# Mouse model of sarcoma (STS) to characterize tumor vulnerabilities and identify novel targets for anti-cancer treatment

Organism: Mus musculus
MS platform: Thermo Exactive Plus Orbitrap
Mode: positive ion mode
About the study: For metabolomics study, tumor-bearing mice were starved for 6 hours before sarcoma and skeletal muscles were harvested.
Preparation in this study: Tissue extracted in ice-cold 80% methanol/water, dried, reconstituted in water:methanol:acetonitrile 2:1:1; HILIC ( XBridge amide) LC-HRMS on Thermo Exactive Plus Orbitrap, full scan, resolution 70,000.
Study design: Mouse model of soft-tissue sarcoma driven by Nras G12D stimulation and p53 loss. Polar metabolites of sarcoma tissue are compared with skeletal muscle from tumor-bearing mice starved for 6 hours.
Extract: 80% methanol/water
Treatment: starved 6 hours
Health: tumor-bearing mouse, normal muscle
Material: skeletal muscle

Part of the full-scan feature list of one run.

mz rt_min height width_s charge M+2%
752.720 9.03 1.2e5 12 - -
810.763 9.03 1.1e5 6 - -
619.272 9.03 1.1e5 10 - -
652.786 9.03 1.1e5 12 - -
718.248 9.03 8.9e4 7 2 -
83.722 9.03 8.9e4 10 - -
880.740 9.03 8.3e4 10 - -
121.916 9.03 7.8e4 5 - -
91.419 9.03 5.1e4 5 - -
687.230 9.03 4.3e4 9 - -
606.760 9.03 4.3e4 15 - -
156.705 9.03 4.3e4 6 - -
388.861 9.05 3.8e5 15 - -
815.726 9.05 3.1e5 8 1 -
706.695 9.05 3.0e5 15 - -
638.739 9.05 2.2e5 13 1 -
736.717 9.05 2.2e5 13 1 50
136.950 9.05 2.0e5 13 - -
686.728 9.05 1.9e5 13 - -
182.889 9.05 1.9e5 15 - -
722.727 9.05 1.8e5 14 - -
77.927 9.05 1.8e5 15 - -
136.930 9.05 1.8e5 8 - -
702.738 9.05 1.7e5 8 - -
604.761 9.05 1.6e5 12 - -
276.868 9.05 1.6e5 17 - -
835.693 9.05 1.5e5 10 1 -
378.928 9.05 1.5e5 10 - -
735.717 9.05 1.5e5 12 - -
418.854 9.05 1.4e5 12 - -
346.910 9.05 1.3e5 10 - -
380.840 9.05 1.3e5 12 - -
588.862 9.05 1.2e5 13 - -
234.937 9.05 1.1e5 15 - -
528.816 9.05 1.1e5 9 - -
572.883 9.05 1.1e5 10 - -
854.660 9.05 9.0e4 6 - -
332.832 9.05 8.9e4 7 - -
219.893 9.05 8.3e4 9 - -
74.306 9.05 8.2e4 6 - -
